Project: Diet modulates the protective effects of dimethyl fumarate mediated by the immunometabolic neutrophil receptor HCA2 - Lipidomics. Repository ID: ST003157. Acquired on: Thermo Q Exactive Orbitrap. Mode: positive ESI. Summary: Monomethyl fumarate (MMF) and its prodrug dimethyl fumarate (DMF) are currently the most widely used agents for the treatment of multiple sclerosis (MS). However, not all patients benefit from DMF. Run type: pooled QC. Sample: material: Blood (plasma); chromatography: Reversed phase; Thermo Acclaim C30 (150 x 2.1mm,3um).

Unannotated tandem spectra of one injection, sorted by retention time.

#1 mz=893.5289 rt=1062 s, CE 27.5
{"masses": [81.070,90.977,91.949,154.875,155.007,158.966,269.017,319.226,575.507,597.489,613.483,617.701,637.481,716.102],
 "heights": [18,40,39,14,14,50,16,92,31,52,85,17,100,17]}

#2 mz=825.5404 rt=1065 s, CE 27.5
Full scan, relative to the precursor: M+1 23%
{"masses": [85.114,91.951,214.179,217.214,334.318,488.266,725.559,729.799],
 "heights": [30,100,29,28,35,32,35,33]}

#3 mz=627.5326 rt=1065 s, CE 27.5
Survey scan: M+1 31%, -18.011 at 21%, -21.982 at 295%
{"masses": [80.004,81.070,91.950,220.072,242.052,456.301],
 "heights": [22,26,100,21,22,26]}

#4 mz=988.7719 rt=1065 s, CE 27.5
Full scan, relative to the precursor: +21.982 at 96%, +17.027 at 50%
{"masses": [78.087,91.949,91.955,100.047,149.119,186.235,260.866,280.845,282.280,308.296,357.871,426.798,768.539,907.473],
 "heights": [12,47,33,13,15,14,16,13,88,100,15,15,21,18]}

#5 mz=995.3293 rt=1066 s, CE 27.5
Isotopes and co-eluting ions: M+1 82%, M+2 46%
{"masses": [91.951,126.010,167.056,168.057,221.084,225.044,226.044,239.095,240.096,299.062,300.061,544.519,722.608,902.000],
 "heights": [43,15,45,16,28,71,13,100,20,34,25,16,18,15]}

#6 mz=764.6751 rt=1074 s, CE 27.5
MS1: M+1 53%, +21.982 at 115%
{"masses": [64.904,90.987,91.952,225.798],
 "heights": [17,21,100,21]}

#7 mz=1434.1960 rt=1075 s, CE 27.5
{"masses": [408.153,541.114,541.426,715.577,741.611],
 "heights": [23,24,35,53,100]}

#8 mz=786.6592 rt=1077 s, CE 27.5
{"masses": [57.070,71.086,81.070,85.102,91.949,91.955,95.086,109.102,183.176,184.074,257.213,439.380,532.802,569.461],
 "heights": [5,4,2,2,6,3,5,4,3,100,3,14,2,3]}

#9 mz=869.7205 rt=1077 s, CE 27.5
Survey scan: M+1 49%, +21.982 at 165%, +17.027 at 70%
{"masses": [67.055,81.070,91.950,91.955,98.083,103.060,179.143,184.074,273.082,277.218,441.970,480.775,575.503,869.718],
 "heights": [40,37,100,58,36,32,50,45,37,89,34,37,47,85]}

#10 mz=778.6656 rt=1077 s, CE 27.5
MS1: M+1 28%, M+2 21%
{"masses": [60.056,60.081,62.993,91.951,95.096,111.906,200.135,215.814,226.794,353.697,402.879,674.460,765.406],
 "heights": [31,66,28,100,45,32,33,40,41,37,34,39,44]}

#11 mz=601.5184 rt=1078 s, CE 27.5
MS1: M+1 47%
{"masses": [58.926,67.055,69.070,81.070,83.013,91.948,91.954,95.086,109.102,206.923,262.782,549.475,560.001,601.517],
 "heights": [42,43,51,82,40,96,64,100,50,41,45,57,47,94]}

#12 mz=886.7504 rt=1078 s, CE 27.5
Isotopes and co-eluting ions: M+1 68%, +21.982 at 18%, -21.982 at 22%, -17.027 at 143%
{"masses": [69.037,78.886,91.952,184.074,216.937,229.867,229.891,257.961,351.745,532.299],
 "heights": [18,17,100,59,19,21,21,19,24,24]}

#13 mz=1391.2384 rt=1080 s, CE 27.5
{"masses": [111.047,245.978,456.054,461.360,541.421,672.507,672.628,672.743,741.603,913.917,938.336],
 "heights": [2,3,3,7,4,3,100,4,65,3,3]}

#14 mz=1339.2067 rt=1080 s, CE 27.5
{"masses": [154.038,158.814,226.015,365.870,395.327,456.410,654.283,672.628,689.572],
 "heights": [8,7,8,8,9,8,8,100,13]}

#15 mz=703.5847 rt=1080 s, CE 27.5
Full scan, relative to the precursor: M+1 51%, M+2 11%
{"masses": [52.064,62.946,71.063,91.950,184.074,188.145,433.853,447.737,545.302,703.588],
 "heights": [23,21,18,68,27,24,23,23,22,100]}

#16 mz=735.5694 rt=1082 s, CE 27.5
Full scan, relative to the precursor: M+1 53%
{"masses": [91.951,136.900,307.923,349.216,367.225,735.564],
 "heights": [100,18,18,57,82,51]}

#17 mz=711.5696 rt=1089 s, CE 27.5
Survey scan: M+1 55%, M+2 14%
{"masses": [79.063,91.953,95.086,325.214,327.231,343.225,532.711,547.615,548.177,711.571],
 "heights": [6,15,6,69,6,44,6,6,6,100]}

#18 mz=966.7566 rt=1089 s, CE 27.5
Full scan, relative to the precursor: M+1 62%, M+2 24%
{"masses": [81.070,91.947,91.953,125.096,145.854,153.091,197.081,430.302,520.611,520.685,553.660,562.604,825.580,825.735],
 "heights": [15,25,41,17,13,15,100,13,16,13,13,13,15,16]}

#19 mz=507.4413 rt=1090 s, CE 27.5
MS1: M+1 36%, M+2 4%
{"masses": [53.731,65.569,68.695,91.951,95.086,507.434],
 "heights": [36,41,39,100,68,74]}

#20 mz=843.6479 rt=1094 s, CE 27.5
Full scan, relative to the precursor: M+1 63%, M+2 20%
{"masses": [63.080,82.055,84.078,91.951,184.074,235.976,267.987,345.403,368.840,635.672,843.650],
 "heights": [4,4,6,25,100,5,5,5,6,5,18]}

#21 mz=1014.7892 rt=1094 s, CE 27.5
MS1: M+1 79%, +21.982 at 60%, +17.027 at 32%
{"masses": [91.949,91.955,184.075,217.126,282.280,307.303,310.312,438.673,554.647,590.685,973.607],
 "heights": [18,13,15,7,100,7,62,8,8,9,9]}

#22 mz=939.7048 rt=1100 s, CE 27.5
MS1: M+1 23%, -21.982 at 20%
{"masses": [67.042,91.949,304.158,317.210,497.947,548.825,635.462,645.488,659.465,939.710],
 "heights": [4,15,5,100,5,5,17,10,10,50]}

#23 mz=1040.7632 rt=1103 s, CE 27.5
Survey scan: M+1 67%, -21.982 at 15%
{"masses": [91.950,140.050,184.074,308.296,427.965,452.462,648.386,851.294,884.402,934.726],
 "heights": [70,25,74,100,32,30,28,34,34,27]}

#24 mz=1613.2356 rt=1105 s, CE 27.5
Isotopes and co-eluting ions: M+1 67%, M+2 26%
{"masses": [135.575,157.996,233.932,319.308,352.010,387.102,417.129,441.282,476.702,575.209,716.085,817.613,818.615,1514.544],
 "heights": [3,3,4,5,5,4,4,5,5,6,5,100,92,6]}

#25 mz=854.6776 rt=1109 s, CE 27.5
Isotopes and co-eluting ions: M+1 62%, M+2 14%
{"masses": [60.056,76.981,91.948,91.953,139.012,184.075,296.081,415.347,685.317,851.344],
 "heights": [96,33,63,100,35,43,35,40,35,45]}

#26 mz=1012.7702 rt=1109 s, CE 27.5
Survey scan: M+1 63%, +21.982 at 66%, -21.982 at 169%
{"masses": [74.983,91.951,120.967,176.991,289.953,402.238,513.490,633.526,677.560,731.500,925.605],
 "heights": [20,100,95,27,24,68,31,32,26,35,26]}

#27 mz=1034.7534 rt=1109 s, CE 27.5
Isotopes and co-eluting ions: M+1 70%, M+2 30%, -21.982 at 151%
{"masses": [91.952,141.036,174.006,345.354,419.192,543.974,1030.499,1034.758],
 "heights": [38,9,8,9,11,11,10,100]}

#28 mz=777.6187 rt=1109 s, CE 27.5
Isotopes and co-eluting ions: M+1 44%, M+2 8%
{"masses": [55.956,87.034,91.953,95.086,109.102,167.813,224.160,433.311,438.417,689.350,747.054],
 "heights": [28,27,100,30,33,31,29,35,36,32,36]}

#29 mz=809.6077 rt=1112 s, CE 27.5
{"masses": [91.952,96.935,98.111,141.820,146.983,184.074],
 "heights": [99,40,45,42,56,100]}

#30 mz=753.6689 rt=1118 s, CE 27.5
{"masses": [59.061,91.953,133.035,184.074,207.870,385.362],
 "heights": [100,90,39,96,39,42]}

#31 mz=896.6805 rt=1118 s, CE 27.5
{"masses": [69.954,91.949,173.075,220.199,623.624,646.489,664.271,862.484],
 "heights": [23,100,27,29,31,47,35,39]}

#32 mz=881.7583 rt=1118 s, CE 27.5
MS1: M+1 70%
{"masses": [81.070,91.949,91.955,95.086,114.037,123.118,135.117,184.074,261.222,291.233,305.142,597.488,822.215,881.749],
 "heights": [36,100,66,48,27,36,31,60,45,31,32,74,35,51]}

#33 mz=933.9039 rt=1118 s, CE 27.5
{"masses": [87.886,91.949,91.954,92.071,161.902,205.975,214.845,271.857,276.948,279.889,282.280,310.311,563.552,591.581],
 "heights": [13,18,35,15,13,15,16,15,17,17,100,87,59,90]}

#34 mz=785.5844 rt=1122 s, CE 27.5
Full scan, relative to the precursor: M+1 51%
{"masses": [90.977,91.951,183.176,184.074,236.825,439.380,461.360,467.410,489.392,495.443,516.092,517.422,534.333,717.603],
 "heights": [9,13,4,18,4,11,12,8,8,17,4,15,4,100]}

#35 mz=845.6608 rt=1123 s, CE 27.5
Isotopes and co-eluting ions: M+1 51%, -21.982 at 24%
{"masses": [81.070,91.949,91.955,93.070,95.086,109.102,184.074,244.013,277.216,519.440,541.421,565.420,645.479,845.666],
 "heights": [10,22,13,7,8,11,16,7,12,21,21,16,14,100]}

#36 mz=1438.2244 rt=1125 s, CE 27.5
{"masses": [183.175,439.380,461.362,462.364,495.441,517.424,521.458,522.462,543.440,544.441,717.602,718.606,743.618,744.622],
 "heights": [7,14,16,8,8,8,15,9,18,8,54,44,100,96]}

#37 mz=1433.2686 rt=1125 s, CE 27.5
{"masses": [109.102,123.117,183.175,211.207,257.212,265.254,439.379,465.395,467.411,493.425,495.442,521.458,523.470,549.485],
 "heights": [14,4,28,4,4,5,91,5,36,11,65,100,4,6]}

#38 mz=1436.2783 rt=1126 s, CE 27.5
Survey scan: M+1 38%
{"masses": [183.175,184.178,427.099,439.377,440.382,441.383,467.410,495.440,496.448,521.461,522.460,523.464,758.972,1301.014],
 "heights": [56,32,38,84,69,66,47,43,51,49,100,87,38,37]}

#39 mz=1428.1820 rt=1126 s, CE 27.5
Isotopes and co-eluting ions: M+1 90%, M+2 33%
{"masses": [168.991,170.124,184.060,528.098,638.477,697.784],
 "heights": [66,74,72,81,94,100]}

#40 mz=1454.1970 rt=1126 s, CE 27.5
{"masses": [112.206,213.237,245.095,960.138],
 "heights": [92,95,100,99]}

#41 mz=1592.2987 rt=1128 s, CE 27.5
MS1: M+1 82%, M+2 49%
{"masses": [147.713,166.081,408.035,456.325,617.461,619.477,717.598,839.730,845.660,871.688,897.701,1167.286,1443.920],
 "heights": [6,6,9,9,19,13,10,10,14,14,100,11,11]}

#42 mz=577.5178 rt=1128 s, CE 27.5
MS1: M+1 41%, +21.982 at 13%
{"masses": [57.070,67.055,69.070,71.086,81.070,83.086,85.101,91.953,93.037,95.086,97.102,109.102,123.117,577.513],
 "heights": [58,48,50,73,91,63,37,45,32,100,61,69,33,84]}

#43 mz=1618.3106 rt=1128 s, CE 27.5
{"masses": [118.725,149.062,162.033,278.665,342.797,462.516,880.543,897.699,922.728,1282.456],
 "heights": [25,36,30,40,46,52,51,100,61,61]}

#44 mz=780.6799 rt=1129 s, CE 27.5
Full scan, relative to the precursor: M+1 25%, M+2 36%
{"masses": [60.056,60.081,91.952,128.105,134.056,168.181,338.770,354.870,443.437,744.476],
 "heights": [29,42,100,22,21,25,23,25,28,25]}

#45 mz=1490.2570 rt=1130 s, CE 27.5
{"masses": [109.101,467.409,489.391,541.421,543.436,569.449,717.601,743.615,744.622,769.633,770.639,795.651,796.653,1072.674],
 "heights": [8,14,14,15,8,9,14,42,43,100,98,53,52,8]}

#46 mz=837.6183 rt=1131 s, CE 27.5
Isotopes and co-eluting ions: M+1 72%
{"masses": [91.950,96.985,184.074,769.633],
 "heights": [100,25,50,72]}

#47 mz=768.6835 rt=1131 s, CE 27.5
{"masses": [95.086,180.220,184.074,260.871,337.412,716.764],
 "heights": [94,80,100,75,83,93]}

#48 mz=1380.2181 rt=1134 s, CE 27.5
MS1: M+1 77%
{"masses": [341.227,379.805,384.431,633.572,743.608,769.634,1084.156],
 "heights": [21,23,21,31,25,100,24]}

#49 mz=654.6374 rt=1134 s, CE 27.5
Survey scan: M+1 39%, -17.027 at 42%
{"masses": [53.287,55.225,91.953,148.451,218.240,307.434,307.472],
 "heights": [22,21,100,32,27,30,28]}

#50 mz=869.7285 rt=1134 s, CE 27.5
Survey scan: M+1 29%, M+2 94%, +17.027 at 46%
{"masses": [65.000,91.948,91.954,93.081,95.086,125.059,162.934,319.223,324.731,546.914,589.557,619.705,863.537,869.716],
 "heights": [19,42,76,22,36,23,22,23,24,25,23,27,26,100]}

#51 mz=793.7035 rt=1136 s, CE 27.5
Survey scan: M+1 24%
{"masses": [67.055,70.077,75.916,91.949,91.955,95.086,108.942,127.159,213.013,238.224,390.061,412.094],
 "heights": [40,43,45,100,86,75,43,46,56,46,49,49]}

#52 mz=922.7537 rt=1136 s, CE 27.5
{"masses": [91.953,184.075,267.720,295.759,319.226,640.501,654.620,786.145,922.755],
 "heights": [35,11,8,7,9,16,11,8,100]}

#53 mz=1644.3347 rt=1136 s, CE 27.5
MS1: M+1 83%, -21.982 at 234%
{"masses": [133.176,342.156,406.630,530.279,544.885,600.614,636.620,845.653,1147.037,1309.218],
 "heights": [39,66,84,75,87,81,80,77,86,100]}

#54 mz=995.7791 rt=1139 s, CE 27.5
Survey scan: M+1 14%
{"masses": [91.055,91.949,91.955,93.070,95.086,108.100,333.105,687.229],
 "heights": [40,100,62,31,30,32,32,33]}

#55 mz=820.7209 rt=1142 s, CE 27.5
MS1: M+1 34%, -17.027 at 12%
{"masses": [72.065,91.948,91.954,142.183,196.833,241.048,522.451,687.176,808.004],
 "heights": [43,100,90,59,47,58,67,52,60]}

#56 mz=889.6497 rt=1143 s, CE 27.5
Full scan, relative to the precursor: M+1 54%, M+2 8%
{"masses": [77.099,91.953,327.356,411.297,445.516,532.684,821.659],
 "heights": [22,100,23,27,23,26,69]}

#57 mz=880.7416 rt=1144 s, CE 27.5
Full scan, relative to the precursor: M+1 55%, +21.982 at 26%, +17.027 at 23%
{"masses": [81.070,91.951,120.879,158.063,163.149,184.075,192.154,319.143,445.028,741.674],
 "heights": [53,100,35,35,39,74,32,34,35,44]}

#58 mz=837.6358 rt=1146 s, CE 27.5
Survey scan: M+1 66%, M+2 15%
{"masses": [77.955,86.921,91.948,91.954,184.074,624.481,747.451],
 "heights": [43,38,65,100,46,46,51]}

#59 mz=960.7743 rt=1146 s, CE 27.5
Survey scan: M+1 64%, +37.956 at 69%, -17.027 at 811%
{"masses": [91.953,282.735,504.118,773.650],
 "heights": [100,28,30,27]}

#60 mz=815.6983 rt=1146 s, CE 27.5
{"masses": [91.948,91.954,151.867,184.074,269.940,490.738,519.443],
 "heights": [11,19,6,100,6,7,8]}

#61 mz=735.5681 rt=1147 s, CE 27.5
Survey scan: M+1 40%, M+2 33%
{"masses": [91.951,161.175,184.074,196.114,358.443,367.226,733.103,735.570],
 "heights": [26,6,6,7,6,100,7,58]}

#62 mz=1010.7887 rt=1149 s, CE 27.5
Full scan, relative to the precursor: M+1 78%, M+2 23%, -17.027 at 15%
{"masses": [78.974,91.952,100.973,250.828,480.151,541.622,578.487,680.456],
 "heights": [10,100,9,11,10,11,11,13]}

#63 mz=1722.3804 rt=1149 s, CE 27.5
{"masses": [135.243,195.781,214.777,245.087,267.576,326.596,402.960,474.587,609.235,923.716,924.719],
 "heights": [15,21,20,22,25,28,28,29,29,100,54]}

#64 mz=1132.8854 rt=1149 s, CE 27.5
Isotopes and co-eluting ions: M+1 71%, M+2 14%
{"masses": [86.097,91.950,91.955,104.107,107.906,171.126,184.074,385.967,437.516,464.418,602.333,936.891,1003.077],
 "heights": [5,6,4,3,3,4,100,4,4,4,4,4,4]}

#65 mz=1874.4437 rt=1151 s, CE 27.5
{"masses": [382.268,643.466,645.489,646.493,647.509,669.484,693.499,751.892,923.714,924.712,973.729,973.921,974.738,1458.733],
 "heights": [7,8,29,9,8,33,9,7,69,33,100,10,54,9]}

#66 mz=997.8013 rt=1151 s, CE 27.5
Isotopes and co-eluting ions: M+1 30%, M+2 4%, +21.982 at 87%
{"masses": [91.950,105.071,244.034,345.664,363.813,374.709,647.343,658.081,746.420],
 "heights": [100,16,12,11,10,10,11,11,12]}

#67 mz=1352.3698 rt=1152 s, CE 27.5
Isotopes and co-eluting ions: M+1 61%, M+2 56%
{"masses": [167.056,225.044,239.096,270.750,299.064,355.069,359.030,552.455,701.161,789.753,833.239],
 "heights": [55,67,100,59,66,61,84,58,71,62,58]}

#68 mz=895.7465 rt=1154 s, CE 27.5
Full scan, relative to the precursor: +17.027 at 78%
{"masses": [67.055,69.070,79.055,81.070,91.953,93.071,95.086,107.086,109.102,133.102,135.117,276.111,549.482,895.737],
 "heights": [31,22,16,45,31,22,43,18,16,17,18,17,15,100]}

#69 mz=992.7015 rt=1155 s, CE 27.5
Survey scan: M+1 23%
{"masses": [91.949,91.955,183.097,357.199,458.298,533.636,809.754,924.712,926.704],
 "heights": [100,54,32,32,31,34,37,86,34]}

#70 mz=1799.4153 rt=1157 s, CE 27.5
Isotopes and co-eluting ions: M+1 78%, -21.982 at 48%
{"masses": [130.928,146.185,151.345,422.776,897.704,898.696,923.707,924.726,1630.014],
 "heights": [12,12,12,23,61,56,100,59,27]}

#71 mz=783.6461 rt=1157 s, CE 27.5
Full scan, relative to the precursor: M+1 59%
{"masses": [60.966,91.950,95.086,122.840,166.857,184.074,222.118,228.891,254.294,281.311,299.680,783.656],
 "heights": [13,58,18,14,15,77,15,17,15,18,15,100]}

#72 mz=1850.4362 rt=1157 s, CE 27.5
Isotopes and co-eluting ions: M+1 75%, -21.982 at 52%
{"masses": [152.997,346.254,434.757,445.846,535.306,898.694,907.844,923.716,949.737,973.721,1019.578,1028.189,1210.458,1435.485],
 "heights": [39,61,52,51,55,70,75,100,86,92,66,65,76,64]}

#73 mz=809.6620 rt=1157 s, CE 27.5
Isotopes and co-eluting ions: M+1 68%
{"masses": [75.009,91.953,105.046,149.109,184.073,306.976,330.063,712.862],
 "heights": [20,100,22,24,38,23,28,26]}

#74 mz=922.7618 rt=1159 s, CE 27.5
{"masses": [67.055,81.070,91.055,91.949,91.955,93.070,95.086,107.085,123.118,310.071,319.225,575.499,640.486,922.757],
 "heights": [22,29,17,44,33,21,18,16,20,15,24,21,17,100]}

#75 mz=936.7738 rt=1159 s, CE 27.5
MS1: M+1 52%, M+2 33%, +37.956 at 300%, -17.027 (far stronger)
{"masses": [69.081,91.953,111.051,177.003,320.292,520.265],
 "heights": [20,100,20,26,27,24]}

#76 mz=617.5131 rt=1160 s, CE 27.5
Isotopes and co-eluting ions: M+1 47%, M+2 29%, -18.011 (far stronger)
{"masses": [91.951,160.849,175.887,309.947,392.653],
 "heights": [100,68,67,71,65]}

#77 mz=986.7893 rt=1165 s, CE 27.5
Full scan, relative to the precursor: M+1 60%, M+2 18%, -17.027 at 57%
{"masses": [71.075,91.952,218.012,301.723,451.241,453.333,519.825,682.195,804.371],
 "heights": [15,100,19,18,19,17,21,22,22]}

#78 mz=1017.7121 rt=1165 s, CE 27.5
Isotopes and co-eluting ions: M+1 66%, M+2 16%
{"masses": [91.953,95.086,122.094,195.030,337.274,499.921,621.484,623.509,645.489,669.483,949.729],
 "heights": [11,4,3,3,4,3,4,6,29,13,100]}

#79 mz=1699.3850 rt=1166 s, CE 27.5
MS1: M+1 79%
{"masses": [123.432,153.654,257.364,423.010,645.483,669.489,771.647,821.671,899.707,900.712,944.426,949.730,950.727,1207.839],
 "heights": [5,5,6,7,37,19,8,14,12,10,9,100,62,9]}

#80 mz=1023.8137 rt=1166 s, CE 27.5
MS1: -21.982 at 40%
{"masses": [91.948,91.955,99.864,102.019,184.074,186.959,199.813,219.116,994.147],
 "heights": [87,100,21,22,31,25,25,23,30]}

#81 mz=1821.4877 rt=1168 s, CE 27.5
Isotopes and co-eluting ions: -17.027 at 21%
{"masses": [133.100,155.664,176.762,286.746,302.499,337.274,340.216,421.112,447.187,598.494,599.508,623.508,624.510,740.576],
 "heights": [25,24,32,37,36,78,39,45,43,52,100,84,45,45]}

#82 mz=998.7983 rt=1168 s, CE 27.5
{"masses": [81.070,88.119,91.054,91.949,91.955,96.089,155.204,157.101,255.193,600.143,634.325,639.144,713.834],
 "heights": [80,35,53,100,87,42,37,43,35,42,39,44,43]}

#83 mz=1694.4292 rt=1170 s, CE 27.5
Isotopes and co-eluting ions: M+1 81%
{"masses": [119.085,121.101,131.085,133.101,203.179,237.079,269.227,337.275,410.725,550.494,623.508,750.988,1110.358,1190.073],
 "heights": [28,35,27,46,55,39,40,86,26,31,100,32,42,35]}

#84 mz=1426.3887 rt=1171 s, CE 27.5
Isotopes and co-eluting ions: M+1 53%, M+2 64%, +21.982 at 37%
{"masses": [167.055,225.043,239.097,355.074,651.469,726.541,905.818,1322.561],
 "heights": [63,82,100,61,55,59,70,75]}

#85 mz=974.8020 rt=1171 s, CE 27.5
{"masses": [82.875,91.055,91.949,93.071,95.086,123.908,158.014,190.788,226.222,626.038,645.487,646.486,718.488,861.749],
 "heights": [40,37,88,37,40,37,36,40,37,42,65,100,79,51]}

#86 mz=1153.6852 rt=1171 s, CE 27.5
{"masses": [90.977,91.949,91.955,158.965,226.952,356.945,448.042,949.730],
 "heights": [98,54,39,100,79,24,22,27]}

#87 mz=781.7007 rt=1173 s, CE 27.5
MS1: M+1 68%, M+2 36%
{"masses": [56.083,59.061,91.951,195.041,323.848,492.514],
 "heights": [8,24,100,11,12,15]}

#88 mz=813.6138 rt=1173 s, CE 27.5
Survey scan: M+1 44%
{"masses": [57.071,71.086,76.010,90.977,91.951,184.074,337.983,467.410,489.392,495.443,517.428,523.473,545.454,745.635],
 "heights": [4,6,4,15,19,53,5,8,12,6,10,8,15,100]}

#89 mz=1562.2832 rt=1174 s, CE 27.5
{"masses": [116.968,139.306,241.359,392.903,501.653,604.531,745.641,757.051,771.650,772.655,1221.627],
 "heights": [31,27,38,44,45,48,87,59,100,100,54]}

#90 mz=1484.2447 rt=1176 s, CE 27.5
{"masses": [120.932,150.999,317.987,326.224,348.120,636.195,1006.634,1192.450],
 "heights": [83,80,79,100,83,78,100,94]}

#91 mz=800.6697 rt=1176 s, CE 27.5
{"masses": [91.948,91.954,171.002,184.074,779.359,788.957,800.673],
 "heights": [39,85,25,39,29,25,100]}
